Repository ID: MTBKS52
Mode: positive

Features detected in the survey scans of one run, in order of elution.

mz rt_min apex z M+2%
547.362 11.97 8.1e0 - -
140.991 11.98 2.9e1 - -
528.404 11.98 1.8e1 - -
101.067 11.99 1.2e1 - -
143.065 11.99 1.0e1 - -
141.957 12.01 5.2e1 - -
440.349 12.01 3.2e1 - -
158.005 12.01 1.1e1 - -
184.985 12.02 3.3e1 - -
380.319 12.02 2.1e1 - -
101.006 12.02 1.2e1 - -
327.248 12.03 1.9e1 - -
393.317 12.03 9.1e0 - -
186.958 12.03 3.4e1 - -
371.269 12.03 3.3e1 - -
358.262 12.03 2.3e1 - -
113.963 12.04 3.5e1 - -
115.961 12.05 2.3e1 - -
223.988 12.05 1.2e1 - -
178.982 12.05 1.2e1 - -
158.960 12.06 5.5e1 - -
182.962 12.06 2.5e1 - -
130.963 12.06 2.0e1 - -
169.975 12.06 1.0e1 - -
503.358 12.06 9.1e0 - -
335.266 12.07 6.2e1 - -
112.515 12.07 2.2e1 - -
471.230 12.07 8.1e0 - -
113.961 12.08 5.0e1 - -
454.283 12.08 3.6e1 - -
459.324 12.08 2.2e1 - -
145.950 12.08 2.0e1 - -
157.078 12.09 1.4e1 - -
437.353 12.09 9.1e0 - -
143.961 12.10 3.6e1 - -
379.305 12.10 3.4e1 - -
440.348 12.10 2.7e1 - -
498.370 12.10 1.4e1 - -
349.291 12.10 1.3e1 - -
144.981 12.10 9.4e0 - -
497.337 12.12 4.6e1 - -
114.964 12.13 8.1e0 - -
542.411 12.13 8.1e0 - -
579.273 12.13 8.1e0 - -
415.296 12.14 3.6e1 - -
243.880 12.14 1.9e1 - -
139.987 12.14 4.9e1 - -
533.357 12.14 1.5e1 - -
410.340 12.15 1.8e1 - -
100.008 12.15 1.2e1 - -
467.348 12.16 9.1e0 - -
380.325 12.17 2.9e1 - -
223.981 12.17 1.6e1 - -
141.962 12.18 5.6e1 - -
489.336 12.18 2.8e1 - -
128.950 12.18 2.0e1 - -
291.255 12.18 1.5e1 - -
101.007 12.18 9.1e0 - -
130.962 12.19 1.5e1 - -
424.352 12.19 1.2e1 - -
441.343 12.19 8.0e0 - -
335.271 12.20 6.0e1 - -
371.270 12.20 3.7e1 - -
522.338 12.20 3.5e1 - -
110.520 12.20 9.2e0 - -
111.980 12.21 1.2e1 - -
143.067 12.21 1.1e1 - -
125.971 12.21 1.1e1 - -
101.505 12.21 9.1e0 - -
327.247 12.22 3.0e1 - -
393.321 12.22 9.1e0 - -
143.960 12.23 3.5e1 - -
157.998 12.23 9.1e0 - -
140.992 12.24 2.5e1 - -
112.960 12.24 1.2e1 - -
184.987 12.24 3.4e1 - -
112.515 12.24 2.1e1 - -
117.955 12.24 1.5e1 - -
115.963 12.25 3.0e1 - -
130.962 12.25 1.6e1 - -
145.949 12.26 1.5e1 - -
113.014 12.27 2.0e1 - -
157.080 12.27 2.0e1 - -
454.287 12.28 3.2e1 1 -
497.326 12.28 3.2e1 - -
112.514 12.29 2.2e1 - -
165.985 12.29 1.4e1 - -
416.304 12.30 8.1e0 - -
111.518 12.30 3.6e1 - -
283.219 12.30 1.8e1 - -
182.958 12.31 2.4e1 - -
138.974 12.31 1.1e1 - -
184.985 12.32 3.5e1 - -
241.880 12.32 2.3e1 - -
101.069 12.33 1.4e1 - -
137.961 12.33 1.4e1 - -
143.958 12.35 4.0e1 - -
415.286 12.35 2.1e1 - -
113.962 12.36 4.4e1 - -
101.506 12.36 1.0e1 - -
165.985 12.37 1.9e1 - -
100.007 12.38 1.9e1 - -
128.947 12.39 2.1e1 - -
283.221 12.40 1.1e1 - -
522.348 12.41 4.5e1 - -
101.005 12.41 8.2e0 - -
102.025 12.41 9.8e0 - -
101.065 12.43 1.2e1 - -
140.990 12.44 2.8e1 - -
100.959 12.44 8.1e0 - -
140.995 12.46 2.8e1 - -
186.980 12.46 1.8e1 - -
128.950 12.46 2.2e1 - -
243.876 12.46 1.6e1 - -
143.065 12.46 1.1e1 - -
110.015 12.47 3.7e1 - -
117.957 12.47 1.5e1 - -
223.984 12.49 1.8e1 - -
137.959 12.49 1.4e1 - -
157.997 12.50 8.1e0 - -
101.007 12.51 1.2e1 - -
313.894 12.51 9.9e0 - -
184.985 12.52 4.5e1 - -
137.959 12.52 1.4e1 - -
144.974 12.52 9.1e0 - -
158.957 12.52 4.7e1 - -
141.980 12.52 2.0e1 - -
101.507 12.52 1.4e1 - -
100.952 12.53 7.6e0 - -
112.514 12.54 2.4e1 - -
145.950 12.56 1.8e1 - -
523.349 12.57 1.2e1 - -
495.394 12.57 1.0e1 - -
149.019 12.57 2.1e1 - -
154.961 12.57 1.6e1 - -
101.502 12.60 1.1e1 - -
301.139 12.61 3.1e1 - -
139.987 12.62 5.4e1 - -
144.983 12.62 1.0e1 - -
512.409 12.63 1.5e1 - -
112.955 12.63 8.2e0 - -
102.027 12.63 8.1e0 - -
115.962 12.64 2.4e1 - -
101.067 12.64 1.6e1 - -
184.981 12.65 3.9e1 - -
153.953 12.65 9.1e0 - -
179.001 12.65 8.1e0 - -
182.963 12.66 3.4e1 - -
100.009 12.66 1.5e1 - -
518.374 12.68 8.6e0 - -
157.079 12.68 1.7e1 - -
101.002 12.68 1.3e1 - -
517.359 12.71 1.9e1 - -
143.071 12.71 1.0e1 - -
223.986 12.72 2.1e1 - -
143.960 12.74 4.1e1 - -
473.343 12.74 4.0e1 - -
256.915 12.74 9.1e0 - -
337.265 12.74 2.4e1 - -
140.992 12.75 3.8e1 - -
115.960 12.76 2.7e1 - -
130.967 12.76 1.3e1 - -
100.956 12.76 8.1e0 - -
141.958 12.77 4.3e1 - -
145.951 12.77 2.1e1 - -
101.506 12.77 1.0e1 - -
110.018 12.78 3.1e1 - -
158.003 12.78 8.4e0 - -
158.960 12.79 4.1e1 - -
517.369 12.79 1.4e1 - -
142.980 12.79 1.3e1 - -
101.005 12.79 9.1e0 - -
137.957 12.80 9.3e0 - -
143.066 12.82 1.1e1 - -
112.963 12.83 1.1e1 - -
112.518 12.84 2.6e1 - -
178.994 12.85 1.1e1 - -
258.900 12.85 8.9e0 - -
244.882 12.85 8.1e0 - -
182.963 12.85 4.5e1 - -
111.517 12.86 4.3e1 - -
114.009 12.87 7.9e0 - -
140.993 12.88 3.0e1 - -
430.308 12.88 1.5e1 - -
101.966 12.89 8.1e0 - -
184.984 12.90 4.7e1 - -
165.982 12.90 2.5e1 - -
137.965 12.90 1.5e1 - -
509.273 12.90 1.3e1 - -
429.316 12.91 4.0e1 - -
385.287 12.92 3.1e1 - -
157.081 12.92 1.7e1 - -
115.963 12.93 2.5e1 - -
154.972 12.94 2.3e1 - -
128.951 12.94 1.9e1 - -
111.981 12.94 1.2e1 - -
101.071 12.96 2.1e1 - -
140.995 12.97 2.6e1 - -
223.982 12.98 2.0e1 - -
138.981 12.98 1.2e1 - -
158.959 13.00 3.2e1 - -
241.881 13.00 2.4e1 - -
101.501 13.00 1.5e1 - -
159.966 13.00 9.1e0 - -
141.956 13.01 3.9e1 - -
337.268 13.01 3.6e1 - -
341.264 13.01 2.9e1 - -
112.514 13.01 2.8e1 - -
531.255 13.01 1.8e1 - -
284.906 13.01 1.1e1 - -
517.370 13.01 9.1e0 - -
124.952 13.01 8.1e0 - -
154.964 13.01 1.5e1 - -
137.966 13.04 1.6e1 - -
117.960 13.04 1.4e1 - -
101.007 13.04 1.0e1 - -
301.140 13.05 9.1e0 - -
126.965 13.06 9.1e0 - -
101.968 13.07 9.1e0 - -
115.966 13.07 3.0e1 - -
509.274 13.07 1.0e1 - -
165.981 13.08 2.5e1 - -
101.508 13.08 1.1e1 - -
141.963 13.09 5.8e1 - -
158.958 13.09 3.2e1 - -
341.262 13.09 2.8e1 - -
113.965 13.09 2.6e1 - -
178.988 13.09 1.1e1 - -
182.966 13.10 4.2e1 - -
473.335 13.10 1.3e1 - -
140.993 13.11 3.5e1 - -
113.960 13.12 3.5e1 - -
223.991 13.12 2.1e1 - -
340.348 13.12 1.5e1 - -
158.954 13.16 2.9e1 - -
156.987 13.18 1.4e1 - -
165.982 13.21 2.0e1 - -
138.969 13.21 1.0e1 - -
115.961 13.22 3.0e1 - -
223.987 13.22 2.4e1 - -
130.959 13.22 1.1e1 - -
138.975 13.23 1.3e1 - -
182.961 13.23 5.0e1 - -
141.954 13.24 3.5e1 - -
417.229 13.24 9.1e0 - -
186.974 13.25 3.3e1 - -
142.984 13.25 1.9e1 - -
256.907 13.25 8.1e0 - -
341.266 13.27 1.4e1 - -
183.955 13.27 8.5e0 - -
140.993 13.28 3.5e1 - -
111.980 13.28 9.4e0 - -
186.968 13.29 3.5e1 - -
385.280 13.29 1.0e1 - -
245.879 13.31 1.2e1 - -
130.961 13.32 1.0e1 - -
141.985 13.33 2.9e1 - -
113.962 13.33 2.8e1 - -
101.504 13.33 1.2e1 - -
505.245 13.34 4.3e1 - -
153.956 13.34 1.0e1 - -
243.875 13.34 2.8e1 - -
154.964 13.34 2.2e1 - -
138.975 13.34 1.6e1 - -
284.907 13.34 1.6e1 - -
297.233 13.34 1.0e1 - -
466.258 13.34 1.0e1 - -
110.016 13.36 3.1e1 - -
158.960 13.36 2.7e1 - -
539.170 13.37 2.1e1 - -
337.268 13.38 2.7e1 - -
140.991 13.39 3.3e1 - -
112.516 13.39 2.6e1 - -
447.239 13.39 2.2e1 - -
108.959 13.40 8.1e0 - -
113.013 13.41 3.0e1 - -
141.984 13.41 2.9e1 - -
101.506 13.41 1.1e1 - -
114.016 13.41 8.1e0 - -
223.983 13.43 2.5e1 - -
111.517 13.44 5.5e1 - -
447.249 13.44 3.0e1 - -
110.019 13.44 2.5e1 - -
142.986 13.45 2.2e1 - -
505.239 13.45 5.2e1 - -
140.947 13.46 1.7e1 - -
112.956 13.46 8.1e0 - -
145.955 13.47 3.3e1 - -
284.906 13.47 1.7e1 - -
128.949 13.47 1.2e1 - -
178.986 13.47 1.1e1 - -
526.417 13.47 8.1e0 - -
158.961 13.48 3.0e1 - -
312.258 13.48 2.0e1 - -
137.961 13.48 1.2e1 - -
183.954 13.49 9.1e0 - -
114.081 13.49 9.1e0 - -
302.976 13.50 1.6e1 - -
143.958 13.50 5.5e1 - -
115.964 13.50 2.9e1 - -
101.069 13.50 2.6e1 - -
154.966 13.50 1.7e1 - -
223.989 13.51 2.0e1 - -
243.881 13.52 3.0e1 - -
531.367 13.53 1.0e1 - -
550.522 13.53 8.1e0 - -
128.950 13.54 1.4e1 - -
157.081 13.56 2.2e1 - -
101.962 13.56 9.1e0 - -
101.502 13.57 1.2e1 - -
337.268 13.58 1.1e1 - -
113.962 13.59 2.3e1 - -
100.010 13.59 1.9e1 - -
399.307 13.59 1.2e1 - -
178.983 13.59 9.1e0 - -
539.179 13.60 2.0e1 - -
114.010 13.60 1.3e1 - -
140.991 13.61 4.1e1 - -
142.987 13.61 2.0e1 - -
256.918 13.61 1.2e1 - -
143.070 13.62 8.0e0 - -
157.079 13.63 2.0e1 - -
417.241 13.63 1.2e1 - -
284.901 13.63 1.1e1 - -
223.980 13.64 2.1e1 - -
153.961 13.64 1.2e1 - -
156.987 13.64 1.0e1 - -
143.959 13.65 5.4e1 - -
117.961 13.65 1.4e1 - -
165.984 13.66 2.0e1 - -
541.180 13.66 1.2e1 - -
115.964 13.68 3.5e1 - -
182.961 13.70 4.3e1 - -
128.953 13.70 1.3e1 - -
137.957 13.70 1.2e1 - -
505.243 13.71 6.3e1 - -
114.012 13.71 1.1e1 - -
112.514 13.72 3.1e1 - -
464.417 13.72 8.1e0 - -
241.878 13.72 2.5e1 - -
245.885 13.72 1.4e1 - -
143.066 13.72 1.0e1 - -
128.943 13.72 9.4e0 - -
117.955 13.73 1.1e1 - -
462.393 13.73 8.0e0 - -
465.252 13.74 4.3e1 - -
186.975 13.74 3.4e1 - -
241.885 13.74 2.4e1 - -
270.093 13.74 1.2e1 - -
125.974 13.74 1.1e1 - -
110.016 13.75 2.4e1 - -
447.247 13.75 2.3e1 - -
506.249 13.75 1.9e1 - -
157.085 13.75 1.6e1 - -
165.980 13.77 2.1e1 - -
143.956 13.78 5.8e1 - -
223.983 13.78 2.7e1 - -
537.190 13.78 9.5e0 - -
113.015 13.78 3.7e1 - -
526.416 13.78 1.1e1 - -
100.955 13.79 8.3e0 - -
144.984 13.80 1.3e1 - -
101.006 13.83 1.1e1 - -
602.542 13.83 9.1e0 - -
452.406 13.83 1.4e1 - -
100.961 13.84 9.1e0 - -
399.307 13.85 1.8e1 - -
464.414 13.85 1.6e1 - -
385.289 13.85 1.3e1 - -
143.066 13.85 1.1e1 - -
554.548 13.85 1.0e1 - -
751.496 13.87 1.1e1 - -
243.881 13.88 3.7e1 - -
158.960 13.88 2.0e1 - -
101.506 13.88 1.1e1 - -
795.541 13.88 1.1e1 - -
140.992 13.89 4.8e1 - -
154.967 13.89 1.3e1 - -
622.616 13.89 1.0e1 - -
124.955 13.89 8.1e0 - -
144.984 13.90 1.1e1 - -
141.953 13.91 2.6e1 - -
158.964 13.91 2.5e1 1 -
751.509 13.91 1.3e1 - -
588.546 13.92 9.1e0 - -
100.954 13.92 9.1e0 - -
429.311 13.93 1.5e1 - -
552.541 13.93 1.2e1 - -
223.988 13.94 2.9e1 - -
113.965 13.94 2.0e1 - -
102.032 13.94 7.8e0 - -
430.333 13.94 7.5e0 - -
142.986 13.95 1.9e1 - -
186.975 13.97 3.6e1 - -
157.079 13.97 2.2e1 - -
524.514 13.98 1.5e1 - -
568.598 13.98 8.1e0 - -
566.553 13.99 1.7e1 - -
575.406 14.00 1.5e1 - -
143.061 14.00 1.1e1 - -
